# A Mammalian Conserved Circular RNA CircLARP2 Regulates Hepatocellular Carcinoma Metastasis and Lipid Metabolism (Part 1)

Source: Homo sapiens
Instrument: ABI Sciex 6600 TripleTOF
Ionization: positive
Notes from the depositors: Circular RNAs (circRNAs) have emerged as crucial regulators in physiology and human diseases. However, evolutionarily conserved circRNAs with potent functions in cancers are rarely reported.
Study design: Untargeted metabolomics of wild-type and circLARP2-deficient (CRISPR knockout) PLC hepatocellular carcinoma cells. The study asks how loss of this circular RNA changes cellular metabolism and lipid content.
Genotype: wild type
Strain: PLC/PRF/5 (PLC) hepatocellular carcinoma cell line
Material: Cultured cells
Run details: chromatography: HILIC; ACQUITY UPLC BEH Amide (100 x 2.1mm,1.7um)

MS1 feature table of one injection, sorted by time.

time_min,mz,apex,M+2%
4.77,94.928,3.8e3,-
4.77,278.951,2.6e3,-
4.77,300.945,2.3e3,-
4.78,323.945,1.8e4,33
4.78,531.916,1.4e4,-
4.78,305.988,5.8e3,-
4.78,423.919,5.7e3,-
4.78,533.913,5.5e3,-
4.78,220.938,4.8e3,-
4.78,473.873,3.6e3,-
4.78,650.780,3.6e3,-
4.78,294.929,3.4e3,-
4.78,356.852,2.6e3,-
4.78,437.938,2.6e3,-
4.78,454.830,2.3e3,-
4.79,421.923,1.6e4,-
4.79,290.881,1.3e4,-
4.79,372.827,1.2e4,-
4.79,178.873,1.2e4,-
4.79,392.904,1.1e4,-
4.79,715.850,1.0e4,61
4.79,192.905,1.0e4,-
4.79,617.874,9.4e3,46
4.79,519.897,5.0e3,-
4.79,731.863,5.0e3,-
4.79,825.843,4.4e3,-
4.79,308.848,4.3e3,-
4.79,633.891,4.2e3,-
4.79,292.880,4.0e3,-
4.79,504.801,3.8e3,-
4.79,697.894,3.5e3,-
4.79,699.887,3.3e3,-
4.79,599.914,3.0e3,-
4.79,394.903,2.9e3,-
4.79,488.833,2.8e3,-
4.79,748.759,2.8e3,-
4.79,506.797,2.6e3,-
4.79,846.736,2.5e3,-
4.79,944.713,2.3e3,-
4.80,666.753,1.7e4,57
4.80,612.845,1.4e4,-
4.80,764.735,1.1e4,84
4.80,470.802,1.1e4,49
4.80,486.834,5.4e3,-
4.80,604.772,4.9e3,-
4.80,1058.661,4.5e3,-
4.80,310.846,4.0e3,-
4.80,710.823,3.8e3,38
4.80,513.874,3.6e3,-
4.80,808.799,3.3e3,-
4.80,670.752,2.9e3,-
4.80,866.703,2.8e3,-
4.80,586.804,2.7e3,-
4.80,112.894,2.6e3,-
4.82,568.779,1.1e4,55
4.82,960.685,9.6e3,73
4.82,862.707,8.3e3,98
4.82,584.808,5.9e3,-
4.82,602.778,5.9e3,-
4.82,1060.661,5.6e3,58
4.82,331.863,5.4e3,-
4.82,1156.641,5.1e3,-
4.82,1158.637,4.7e3,-
4.82,1117.703,3.8e3,-
4.82,768.726,3.3e3,-
4.82,194.905,3.1e3,-
4.82,1004.752,2.8e3,-
4.82,662.789,2.6e3,-
4.82,906.774,2.3e3,-
4.83,1018.728,1.7e4,89
4.83,826.767,9.9e3,23
4.83,924.747,8.0e3,29
4.83,234.191,7.7e3,-
4.83,1117.715,3.1e3,-
4.83,730.790,2.3e3,-
4.84,823.774,1.1e4,-
4.84,221.041,6.6e3,-
4.84,140.935,5.1e3,-
4.84,624.864,2.6e3,-
4.84,338.886,2.4e3,-
4.85,728.794,1.0e4,-
4.85,1118.699,7.8e3,45
4.85,433.868,7.3e3,-
4.86,136.521,4.0e3,-
4.86,337.892,3.3e3,-
4.86,495.895,2.7e3,-
4.86,1175.761,2.5e3,-
4.86,1042.834,2.4e3,-
4.87,747.874,2.2e4,64
4.87,590.880,1.9e4,-
4.87,649.897,1.7e4,-
4.87,650.906,1.5e4,-
4.87,883.812,1.3e4,-
4.87,651.899,1.1e4,-
4.87,395.920,1.1e4,11
4.87,787.829,1.1e4,36
4.87,981.785,7.4e3,79
4.87,979.804,7.0e3,-
4.87,885.805,6.9e3,36
4.87,1077.789,5.3e3,80
